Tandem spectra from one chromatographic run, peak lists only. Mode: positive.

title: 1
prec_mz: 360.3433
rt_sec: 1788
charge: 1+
mz_array: [91.0531,119.0841,240.2652,268.2960,269.3023,269.9618,271.9620,302.8418,318.8518,319.8528,320.8502,330.8448]
intensity_array: [51,91,21,94,7,21,7,8,11,12,100,15]

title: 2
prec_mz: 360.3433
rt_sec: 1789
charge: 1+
mz_array: [119.0560,205.1973,248.2956,268.3221,284.2446,300.0414,300.9461,302.2473,342.1894,343.2567,344.1563]
intensity_array: [4,2,3,13,3,5,3,3,15,100,4]

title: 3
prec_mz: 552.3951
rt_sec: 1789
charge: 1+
mz_array: [104.1057,184.0706,534.3833,552.3942]
intensity_array: [39,100,7,18]

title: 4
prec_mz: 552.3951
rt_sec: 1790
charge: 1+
mz_array: [184.0177,492.2383,493.3604,507.4178,508.0948,534.4113,535.4111]
intensity_array: [28,3,2,4,2,100,12]

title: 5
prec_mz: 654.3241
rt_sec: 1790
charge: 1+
mz_array: [102.0931,102.8945,133.1153,184.0712,311.2899,313.2686,350.0927,369.1743,404.4202,492.8143,493.4000,517.5143,517.5493,542.1463,567.4697,598.2205,637.2959,645.2178]
intensity_array: [10,10,13,14,100,13,11,13,12,13,13,10,10,15,10,17,37,13]

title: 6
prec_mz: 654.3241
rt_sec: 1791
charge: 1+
mz_array: [311.3342,323.3779,369.2608,370.1582,567.4084,569.2769,572.4114,578.3271,591.3239,596.0735,597.0629,598.2556,608.5415,626.5938,637.3535,638.1218]
intensity_array: [2,2,3,10,2,12,3,3,3,2,5,8,2,4,100,3]

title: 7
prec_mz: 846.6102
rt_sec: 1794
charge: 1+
mz_array: [493.4603,562.3707,590.2184,639.5690,659.5661,661.6491,672.2861,705.5212,723.5477,759.3718,761.4666,786.5642,787.6304,800.5686,808.2574,814.3308,828.6421,829.5389]
intensity_array: [5,10,4,7,6,100,4,5,5,12,4,7,12,5,4,7,67,6]

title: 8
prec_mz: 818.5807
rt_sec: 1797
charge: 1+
mz_array: [184.0995,482.4716,483.3499,561.4872,576.5610,600.2893,632.8003,633.6500,635.6411,731.7354,733.3170,736.5090,759.5544,760.7485,775.2643,782.5345,800.6096,801.5483]
intensity_array: [18,11,4,3,4,4,3,36,5,8,4,4,24,9,10,8,100,4]

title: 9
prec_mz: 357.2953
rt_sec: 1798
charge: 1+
mz_array: [115.0374,128.9516,135.1156,227.9220,237.9179,267.9637,268.9928,276.8116,279.9529,285.0054,286.0052,286.8078,287.0024,298.8419,316.8536,317.8562,326.8485,340.3507]
intensity_array: [27,2,2,21,5,33,4,4,3,5,5,3,25,4,100,6,23,2]

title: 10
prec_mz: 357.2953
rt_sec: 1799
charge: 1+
mz_array: [115.0895,133.1301,227.2279,245.0960,247.1642,265.2756,269.1680,275.0612,283.3273,285.1859,297.1082,299.1214,312.2979,313.2112,321.3475,339.1214,340.2562,341.1729]
intensity_array: [26,24,12,100,9,14,5,4,4,3,6,6,5,3,9,37,22,5]

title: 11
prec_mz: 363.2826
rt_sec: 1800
mz_array: [148.9585,195.1302,245.7427,247.0672,265.1738,303.0879,304.9583,307.1575,327.2533,345.2214,346.2472,355.3506]
intensity_array: [25,3,6,100,17,7,3,5,4,29,11,6]

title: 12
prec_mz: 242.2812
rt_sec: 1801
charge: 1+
mz_array: [108.1147,125.1014,135.0211,154.2031,157.1999,179.1408,181.9629,183.1005,184.1958,195.0183,197.1028,200.0270,201.1950,207.1569,215.0165,224.1409,225.2193,239.8378]
intensity_array: [4,9,5,11,7,4,23,9,11,10,8,17,9,11,7,100,70,6]

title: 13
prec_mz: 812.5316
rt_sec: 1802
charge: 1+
mz_array: [184.0823,207.9762,227.1661,454.1932,528.2427,605.6593,627.6852,645.7566,714.7487,724.9437,725.6293,727.4742,752.4012,753.6935,755.7083,769.4093,794.5302,795.6085]
intensity_array: [11,100,20,11,7,95,64,8,77,11,91,9,27,20,10,13,28,15]

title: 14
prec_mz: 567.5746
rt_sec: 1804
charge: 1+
mz_array: [284.3260,285.1371,387.2123,396.4498,405.0716,447.3638,475.2563,507.3555,508.4422,509.4332,510.3553,522.6364,523.7579,536.6996,540.2305,549.3360,550.5211,551.4927]
intensity_array: [100,3,3,4,3,3,3,10,3,7,3,3,3,4,3,14,13,5]

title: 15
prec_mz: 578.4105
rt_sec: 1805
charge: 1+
mz_array: [104.1058,184.0708,258.1068,395.3462,560.3995,578.4103]
intensity_array: [46,100,2,2,8,19]

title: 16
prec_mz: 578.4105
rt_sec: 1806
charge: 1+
mz_array: [184.0452,517.8174,518.5778,559.4901,560.4127,561.4139,563.0864,569.9899,578.4037]
intensity_array: [24,2,3,2,100,17,3,3,12]

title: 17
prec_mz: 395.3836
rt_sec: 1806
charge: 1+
mz_array: [95.0844,97.1000,109.0998,111.1155,123.1153,125.1308,127.1101,135.1150,137.1307,149.1305,151.1460,165.1616,177.1611,179.1767,191.1767,193.1921,233.2235,395.3812]
intensity_array: [45,48,100,55,64,26,17,7,45,20,51,18,8,7,21,12,9,10]

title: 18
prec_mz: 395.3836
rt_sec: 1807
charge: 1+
mz_array: [95.0690,109.0283,123.0202,125.1393,137.0719,139.1364,151.0727,165.0736,179.2148,191.1525,193.1067,207.2373,233.2339,235.2882,275.2979,317.3478,335.3007,377.2980]
intensity_array: [16,49,49,50,52,19,93,44,23,20,61,22,29,24,21,16,14,100]

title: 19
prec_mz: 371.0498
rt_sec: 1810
mz_array: [129.0526,147.0973,195.0434,241.2184,259.1669,294.9962,328.9816,353.2621,355.0713]
intensity_array: [5,5,4,5,19,4,17,10,100]

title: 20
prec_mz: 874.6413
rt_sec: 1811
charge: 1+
mz_array: [590.3065,592.3479,606.4108,632.6384,689.7267,690.9640,754.7887,760.7827,773.4855,787.5569,788.5302,814.5514,815.4875,820.7444,838.6449,842.6411,856.5754,857.6407]
intensity_array: [3,5,3,3,100,5,5,3,4,29,3,5,13,3,8,6,34,11]

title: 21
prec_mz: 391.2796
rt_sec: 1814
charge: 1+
mz_array: [71.0898,113.0822,149.0080,167.0469,251.1268,261.0652,279.1487,331.2494,373.3274]
intensity_array: [9,29,93,17,5,28,100,2,8]

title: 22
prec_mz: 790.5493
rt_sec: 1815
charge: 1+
mz_array: [183.9891,352.2961,448.4606,498.2781,559.3898,591.2880,605.6553,649.4710,690.4774,716.6190,731.5117,732.4489,746.2678,748.3977,772.5679,773.7634,774.3683,781.1158]
intensity_array: [3,3,3,3,3,9,100,5,4,3,8,6,4,3,53,4,3,4]

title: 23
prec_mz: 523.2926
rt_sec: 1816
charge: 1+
mz_array: [117.0154,193.0036,221.0356,297.1983,309.1115,325.1352,401.1479,401.7878,445.2958,505.1663]
intensity_array: [10,9,10,3,9,44,100,2,2,6]

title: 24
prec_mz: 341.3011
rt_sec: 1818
mz_array: [81.1105,95.0822,109.0911,123.0567,125.1174,137.1420,151.1511,165.0827,249.2517,267.1786,281.0950,283.1725,285.2057,299.3329,305.2104,323.1722,324.2597,324.9159]
intensity_array: [8,9,11,18,5,13,11,3,13,52,5,7,100,3,4,22,3,4]

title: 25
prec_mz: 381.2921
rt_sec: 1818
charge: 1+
mz_array: [97.0998,107.0836,109.0997,111.1159,121.0988,123.1153,125.0940,139.8470,140.8134,258.1064,268.1651,269.1678,307.2273,325.2348,332.9034,363.2555,368.0732,381.2920]
intensity_array: [9,7,16,8,7,8,10,5,5,6,9,9,13,16,5,6,5,100]

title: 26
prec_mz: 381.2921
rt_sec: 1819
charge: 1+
mz_array: [123.1087,165.1003,175.1319,206.9834,219.1985,253.0895,273.1772,307.2282,318.2808,321.1224,323.1110,340.0684,345.3582,346.1348,353.1875,361.1727,363.2752,364.2482]
intensity_array: [7,7,6,6,6,7,7,6,6,29,6,9,8,6,8,6,100,9]

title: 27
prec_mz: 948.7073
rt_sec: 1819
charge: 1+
mz_array: [97.0999,101.9817,117.0896,131.0682,133.0842,157.9274,177.1096,184.0706,248.7199,259.7433,286.9885,316.3031,400.1523,448.9378,598.5601,631.6418,822.5322,857.0590]
intensity_array: [9,5,13,8,100,5,28,16,5,5,5,5,5,5,5,5,6,5]

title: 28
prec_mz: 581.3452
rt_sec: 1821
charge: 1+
mz_array: [92.0071,92.9178,103.8699,147.1141,161.9378,184.0706,185.0753,239.0434,267.9602,295.1019,299.8680,337.0185,341.2179,393.0810,399.8232,469.1102,525.1716]
intensity_array: [3,2,2,6,2,18,4,8,2,4,2,32,2,50,3,16,100]

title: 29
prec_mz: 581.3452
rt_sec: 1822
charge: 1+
mz_array: [184.1292,443.3896,469.3271,518.3156,519.2321,521.1694,522.3121,523.2081,524.4518,525.2095,526.2149,535.4942,545.5714,552.0323,562.4387,563.4268,564.4303,565.2535]
intensity_array: [5,4,5,6,3,5,4,5,9,100,17,4,3,4,11,16,8,5]

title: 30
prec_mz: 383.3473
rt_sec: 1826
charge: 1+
mz_array: [95.0845,97.1002,107.0839,109.0998,111.1158,123.1155,135.1149,149.1305,156.8515,157.0990,163.1473,175.1097,247.2392,264.9825,318.8524,327.0757,365.2413,365.3156]
intensity_array: [10,3,4,100,2,3,4,2,2,3,2,2,6,2,3,3,3,6]

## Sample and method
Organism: Homo sapiens
Acquired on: LTQ Orbitrap Velos
Study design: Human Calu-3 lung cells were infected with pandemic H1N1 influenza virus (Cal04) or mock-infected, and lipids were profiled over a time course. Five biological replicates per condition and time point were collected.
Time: 7 h
Strain: Calu-3
Method: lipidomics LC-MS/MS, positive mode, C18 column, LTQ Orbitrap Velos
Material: cultured lung cells, lipid extract
Treatment: pandemic H1N1 influenza virus (Cal04)
Extract: MPLEx chloroform/methanol, organic phase (lipids)
Title: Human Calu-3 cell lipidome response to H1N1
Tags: omics, lipidomics, H7N9
